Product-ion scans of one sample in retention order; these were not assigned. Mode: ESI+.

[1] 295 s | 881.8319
587.898	100
389.958	54
391.948	50
487.916	39
489.926	38
585.893	26
332.902	26
530.858	24
625.844	19
432.883	13
527.874	13
528.853	13
685.862	13
334.884	11
530.829	11
194.000	8
234.920	8
291.975	8
429.892	8
430.862	8
625.869	8
683.869	8
685.884	8
236.914	5
292.006	5
293.966	5
372.818	5
372.835	5

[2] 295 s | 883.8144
589.876	100
491.906	45
687.851	31
687.873	18
389.944	18
587.911	15
393.934	14
587.891	12
332.892	12
489.926	12
234.915	9
529.861	9
627.832	9
391.942	9
332.915	7
334.905	7
432.880	7
532.822	7
585.883	7
291.975	5
293.966	5
295.940	5
295.962	5
334.869	5
334.884	5
391.987	5
393.900	5
393.967	5

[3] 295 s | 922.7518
530.845	100
528.840	83
628.829	49
332.897	49
432.860	31
334.900	30
626.829	26
430.865	21
234.915	16
666.754	9
568.775	8
236.918	7
568.798	6
527.212	4
666.787	4

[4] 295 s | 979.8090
587.901	100
585.903	74
685.892	69
685.866	65
528.849	34
389.944	32
683.891	31
487.922	26
332.892	22
489.942	22
530.836	22
391.959	18
489.904	18
626.829	18
628.839	18
530.849	17
334.894	13
391.939	13
430.889	13
432.866	13
528.827	13
628.797	13
723.800	13
291.968	9
291.982	9
430.868	9
625.834	9
625.855	9

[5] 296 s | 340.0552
183.004	100
242.094	51
242.072	34
100.110	17
137.063	17
138.063	17
182.046	17
279.963	17

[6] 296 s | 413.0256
257.988	100
295.945	16
194.004	13
257.195	3

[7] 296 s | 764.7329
372.835	100
176.880	79
470.804	50
568.785	26
332.894	9
274.852	6
468.983	6

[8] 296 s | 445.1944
183.004	100
242.072	67
242.092	67
136.942	34
150.919	17
182.047	17
191.980	17

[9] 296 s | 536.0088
242.072	100
183.004	40
136.939	7
257.988	6
176.871	5
295.936	4
295.967	4

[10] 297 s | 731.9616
242.083	100
340.057	34
438.018	19
475.940	17
332.886	11
183.008	8
475.922	8
332.904	7
176.882	5
377.967	5
437.841	5
535.953	5
573.907	5
475.956	5
176.863	3
234.905	3
257.991	3
295.943	3
334.894	3
336.890	3
337.951	3
377.940	3
393.945	3
437.809	3
437.932	3
437.959	3
536.012	3

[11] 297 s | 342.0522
40.962	100
178.942	5
178.953	5
185.002	5
259.978	5

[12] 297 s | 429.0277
385.029	100
311.014	27
110.903	16
175.956	16
176.880	10
211.977	10
235.955	10
167.034	5
208.953	5
211.995	5
269.983	5
270.857	5
293.030	5
307.064	5
311.044	5
351.067	5

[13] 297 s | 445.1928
183.008	100
242.081	88
191.982	31
136.934	8
182.065	8
193.989	8

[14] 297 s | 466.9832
175.956	100
348.980	50
211.983	22
422.997	22
253.011	16
389.010	16
423.008	16
172.898	11
172.911	11
208.947	11
252.995	11
253.038	11
211.970	5
257.988	5
330.969	5

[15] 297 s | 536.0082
242.077	100
183.001	39
257.988	11
176.869	6
234.915	5
295.953	5
136.938	4

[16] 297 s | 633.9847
242.079	100
183.008	19
234.915	11
340.062	11
295.945	8
136.936	4
295.967	3
377.945	3

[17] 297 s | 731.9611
242.077	100
340.057	29
438.026	21
438.050	14
475.922	11
176.871	8
183.004	8
295.940	7
332.891	7
234.915	5
536.018	5
573.887	5
573.920	5
437.985	5
295.957	3
377.953	3
393.945	3
437.962	3
474.473	3
535.999	3

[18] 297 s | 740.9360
447.010	100
349.025	73
389.953	71
291.975	54
193.998	35
291.960	33
544.993	16
234.911	9
244.075	9
332.884	9
332.899	9
487.928	9
183.008	6
242.074	6
334.915	6
225.971	3
236.918	3
242.085	3
289.940	3
342.050	3
348.759	3
348.791	3
444.974	3
444.998	3
445.178	3
445.208	3
446.760	3
447.170	3

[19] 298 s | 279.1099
149.024	100
40.961	17
98.976	17
201.044	17

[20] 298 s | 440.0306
183.010	100
242.074	79
40.962	65
244.072	52
185.000	39
138.944	26
176.870	26
178.866	26
257.981	26
259.989	26
295.952	26
297.942	26
138.929	13
242.017	13
244.006	13
259.000	13
259.969	13
279.977	13
281.979	13
295.935	13

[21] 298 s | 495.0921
242.085	100
183.002	48
257.992	37
194.000	15
296.958	15
298.950	15
176.880	7
184.885	7
242.010	7
279.974	7
295.933	7
296.929	7
297.947	7
298.807	7

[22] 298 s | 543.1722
242.074	100
183.008	37
136.941	8
257.999	8
166.948	5
191.977	5
191.995	5

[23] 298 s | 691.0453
242.074	100
340.064	28
183.000	21
295.942	16
397.105	16
176.876	13
234.917	13
193.998	10
394.924	10
434.999	10
450.960	10
182.989	7
194.010	7
257.992	7
291.957	7
291.974	7
296.956	7
298.952	7
340.028	7
389.955	7
395.924	7
396.906	7
396.937	7
397.096	7
435.037	7
494.886	7
532.986	7
136.936	3

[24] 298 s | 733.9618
242.076	100
340.059	60
477.934	22
477.916	17
176.878	13
244.074	13
342.050	13
438.026	13
440.022	13
575.911	13
193.992	9
234.913	9
236.916	9
244.065	9
297.938	9
297.957	9
332.901	9
440.007	9
475.903	9
475.924	9
491.896	9
515.886	9
573.889	9
575.863	9
575.877	9
136.949	4
183.006	4
237.979	4

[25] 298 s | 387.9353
191.979	100
136.937	4

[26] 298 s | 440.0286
259.996	100
183.010	80
242.074	80
40.958	60
138.941	60
178.870	60
185.004	60
244.079	60
279.967	60
295.952	60
297.945	60
297.962	60
136.939	40
176.882	40
257.995	40
260.021	40
281.965	40
281.991	40
178.018	20
182.053	20
182.998	20
191.974	20
201.940	20
241.997	20
279.993	20
295.916	20
297.928	20

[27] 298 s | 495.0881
242.076	100
183.004	79
257.990	39
194.002	31
295.947	23
193.988	16
242.002	16
279.967	16
298.933	16
176.878	8
296.929	8
296.961	8
298.804	8

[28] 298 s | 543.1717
242.080	100
183.002	31
191.983	11
194.004	8
347.013	8
136.932	5
182.059	5
191.995	5

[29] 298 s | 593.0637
242.078	100
295.942	27
183.006	19
182.994	15
193.996	15
257.988	15
296.944	15
258.013	11
296.961	11
297.945	11
298.957	11
434.993	11
136.936	8
176.865	8
176.874	8
191.979	8
298.819	8
397.029	8
176.887	4
242.000	4
257.190	4
291.965	4
295.974	4
296.980	4
297.964	4
298.792	4
298.875	4
298.969	4

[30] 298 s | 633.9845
242.080	100
183.002	25
295.954	20
377.969	10
377.942	9
257.995	8
340.057	7
475.927	6
234.917	6
176.880	4
279.988	4

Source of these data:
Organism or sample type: Homo sapiens
Mass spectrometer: ABI Sciex 6600 TripleTOF
This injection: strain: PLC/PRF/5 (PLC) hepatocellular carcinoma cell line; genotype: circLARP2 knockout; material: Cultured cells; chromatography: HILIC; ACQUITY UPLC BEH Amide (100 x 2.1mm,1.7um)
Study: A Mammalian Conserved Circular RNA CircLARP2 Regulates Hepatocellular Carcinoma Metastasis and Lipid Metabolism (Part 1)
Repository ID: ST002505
